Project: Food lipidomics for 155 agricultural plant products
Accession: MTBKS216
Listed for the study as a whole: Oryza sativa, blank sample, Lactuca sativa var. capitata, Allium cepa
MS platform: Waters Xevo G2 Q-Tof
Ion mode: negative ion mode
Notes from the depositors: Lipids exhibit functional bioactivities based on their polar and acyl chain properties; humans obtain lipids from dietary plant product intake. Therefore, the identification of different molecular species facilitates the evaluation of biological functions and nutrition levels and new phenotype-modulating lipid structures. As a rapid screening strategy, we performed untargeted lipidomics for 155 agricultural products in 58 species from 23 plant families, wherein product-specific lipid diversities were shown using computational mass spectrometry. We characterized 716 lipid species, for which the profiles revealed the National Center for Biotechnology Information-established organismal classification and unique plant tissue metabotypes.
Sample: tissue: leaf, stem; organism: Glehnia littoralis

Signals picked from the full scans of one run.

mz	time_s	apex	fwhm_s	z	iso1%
123.057	116	2.9e2	4	-	-
148.052	116	2.3e2	2	-	-
142.884	117	3.1e2	3	-	-
263.888	117	8.2e2	2	-	-
322.713	117	4.2e2	2	-	-
223.845	117	2.8e2	2	-	-
101.935	117	2.4e2	1	-	-
609.142	117	2.3e2	5	-	-
162.844	118	3.8e2	3	-	-
225.798	118	2.4e2	3	-	-
423.219	118	5.8e2	3	-	-
160.839	118	3.6e2	2	-	-
130.041	118	2.2e2	2	-	-
262.895	118	2.1e2	1	-	-
261.893	118	5.2e2	3	-	-
257.821	119	7.3e2	11	-	-
303.939	119	5.0e2	2	-	-
137.035	119	2.9e2	3	-	-
253.001	119	2.0e2	2	-	-
199.803	119	6.4e2	4	-	-
299.206	119	3.3e2	1	-	-
146.879	119	2.7e2	2	-	-
160.842	120	5.7e2	2	-	-
299.865	120	3.7e2	2	-	-
324.711	120	4.3e2	3	-	-
146.968	120	1.9e2	3	-	-
320.713	121	7.2e2	3	-	-
341.908	121	2.0e2	3	-	-
322.715	121	7.1e2	2	-	-
144.882	121	6.4e2	3	-	-
320.718	121	3.4e2	3	-	-
189.856	121	2.0e2	2	-	-
191.015	121	5.6e2	2	-	-
200.852	121	3.4e2	3	-	-
199.806	122	6.6e2	3	-	-
144.922	122	2.6e2	3	-	-
303.941	122	2.4e2	1	-	-
222.827	123	2.6e2	1	-	-
107.027	123	2.5e2	2	-	-
257.815	123	8.1e2	4	-	-
225.798	123	3.0e2	2	-	-
134.894	123	2.6e2	1	-	-
324.710	124	2.0e2	4	-	-
160.844	124	7.9e2	2	-	-
299.208	124	3.3e2	2	-	-
201.801	124	2.5e2	3	-	-
142.882	124	4.2e2	2	-	-
191.022	124	3.3e2	3	-	-
101.933	125	4.9e2	3	-	-
225.792	125	2.7e2	2	-	-
414.046	125	6.4e2	1	-	-
261.891	125	5.2e2	2	-	-
423.218	125	2.6e2	2	-	-
121.039	125	3.4e2	2	-	-
210.951	125	2.7e2	3	-	-
109.041	126	8.4e2	10	-	-
263.887	126	2.4e2	3	-	-
106.042	126	2.1e2	3	-	-
134.038	126	7.0e2	2	-	-
144.921	126	5.5e2	2	-	-
159.979	126	3.5e2	1	-	-
107.027	126	6.7e2	2	-	-
123.055	127	2.3e2	2	-	-
160.839	127	5.6e2	4	-	-
217.849	127	2.2e2	3	-	-
107.022	127	2.2e2	4	-	-
109.043	127	5.2e2	3	-	-
182.839	127	3.4e2	4	-	-
146.968	127	2.1e2	3	-	-
160.049	128	4.2e2	3	-	-
142.039	128	3.3e2	3	-	-
259.816	128	3.8e2	2	-	-
144.880	128	2.1e2	2	-	-
133.016	128	2.0e2	7	-	-
602.343	129	5.3e2	5	-	-
628.364	129	4.3e2	6	-	-
169.877	129	2.0e2	2	-	-
191.017	129	3.8e2	4	-	-
116.924	129	2.0e2	3	-	-
263.886	129	1.9e2	3	-	-
162.834	130	5.1e2	3	-	-
144.924	130	2.1e2	6	-	-
627.358	130	8.4e2	4	-	-
662.333	130	6.5e2	6	-	-
1175.745	131	2.6e2	4	-	-
142.883	131	2.6e2	4	-	-
297.864	131	2.3e2	5	-	-
724.351	132	5.0e2	5	-	-
613.387	132	3.5e2	5	-	-
148.047	132	2.7e2	5	-	-
144.883	133	4.8e2	4	-	-
648.403	133	3.1e2	4	-	-
162.841	134	2.6e2	6	-	-
144.876	134	2.4e2	3	-	-
101.933	134	4.2e2	3	-	-
191.018	135	4.8e2	3	-	-
142.880	135	4.8e2	1	-	-
107.025	135	2.7e2	4	-	-
210.950	136	2.7e2	2	-	-
222.839	136	2.5e2	3	-	-
271.228	136	2.5e2	3	-	-
660.429	136	4.5e2	3	-	-
216.884	136	4.1e2	2	-	-
600.341	136	3.3e2	2	-	-
115.002	136	2.2e2	1	-	-
127.051	136	2.2e2	2	-	-
123.057	136	3.6e2	2	-	-
136.052	136	4.8e2	1	-	-
225.799	137	3.4e2	2	-	-
162.839	137	7.3e2	2	-	-
144.882	137	3.7e2	2	-	-
101.933	137	5.2e2	1	-	-
243.897	137	2.4e2	2	-	-
189.858	137	2.0e2	2	-	-
123.052	138	2.4e2	3	-	-
223.835	138	2.4e2	2	-	-
823.477	138	2.4e2	3	-	-
200.858	138	2.8e2	3	-	-
493.291	139	4.8e2	1	-	-
144.919	139	4.4e2	2	-	-
148.052	139	2.1e2	1	-	-
261.892	139	5.4e2	14	-	-
134.035	139	4.5e2	2	-	-
199.807	139	5.7e2	3	-	-
116.930	139	2.4e2	4	-	-
263.887	139	5.7e2	3	-	-
600.338	139	2.4e2	2	-	-
122.037	139	2.2e2	2	-	-
187.862	139	2.0e2	2	-	-
770.455	140	6.2e2	1	-	-
162.836	140	3.1e2	3	-	-
144.923	140	2.4e2	3	-	-
671.467	140	5.7e2	2	-	-
261.999	140	2.7e2	2	-	-
259.813	140	2.9e2	2	-	-
243.897	140	2.1e2	2	-	-
255.822	141	6.3e2	3	-	-
770.464	141	5.5e2	3	1	60
199.803	141	7.9e2	3	-	-
322.716	141	6.4e2	5	-	-
259.818	141	2.2e2	4	-	-
676.414	142	6.5e2	2	-	-
299.869	142	4.0e2	2	-	-
118.921	142	3.4e2	2	-	-
109.041	142	8.2e2	2	-	-
162.844	142	7.4e2	2	-	-
225.798	142	3.2e2	5	-	-
130.041	142	3.0e2	2	-	-
115.920	142	2.5e2	3	-	-
322.709	143	6.9e2	1	-	-
160.842	143	4.4e2	5	-	-
277.216	143	6.0e2	3	-	-
658.404	144	7.0e2	3	-	-
609.139	144	4.1e2	2	-	-
159.980	144	3.9e2	2	-	-
142.883	144	2.9e2	5	-	-
299.863	144	2.3e2	2	-	-
659.407	144	1.8e2	5	-	-
257.820	145	8.0e2	2	-	-
299.201	145	2.6e2	2	-	-
322.716	145	6.4e2	2	-	-
144.879	145	2.5e2	1	-	-
259.811	145	2.0e2	2	-	-
320.718	145	7.1e2	2	-	-
201.859	145	2.8e2	3	-	-
210.948	145	2.5e2	3	-	-
144.926	145	2.4e2	3	-	-
217.853	145	4.3e2	2	-	-
123.056	145	2.1e2	3	-	-
137.006	146	2.1e2	2	-	-
324.711	146	3.2e2	3	-	-
148.050	146	3.5e2	3	-	-
322.712	146	6.4e2	2	-	-
137.037	146	3.7e2	1	-	-
144.882	147	4.6e2	1	-	-
339.911	147	3.0e2	2	-	-
263.894	147	5.2e2	3	-	-
610.373	147	4.3e2	2	-	-
191.017	147	3.6e2	5	-	-
222.838	147	2.5e2	3	-	-
255.821	148	5.8e2	6	-	-
297.871	148	4.0e2	2	-	-
144.880	148	3.5e2	3	-	-
263.889	148	4.3e2	1	-	-
199.805	148	6.0e2	3	-	-
257.818	148	5.6e2	2	-	-
636.423	148	4.9e2	3	-	-
162.839	148	3.3e2	5	-	-
261.892	149	5.6e2	3	-	-
160.843	149	5.5e2	2	-	-
196.883	150	2.3e2	2	-	-
111.010	150	2.3e2	1	-	-
610.368	150	2.9e2	2	-	-
136.051	151	4.0e2	1	-	-
121.028	151	3.3e2	2	-	-
259.817	151	3.1e2	1	-	-
297.874	151	2.0e2	3	-	-
201.802	152	2.8e2	3	-	-
299.207	152	2.4e2	2	-	-
261.895	152	5.6e2	3	-	-
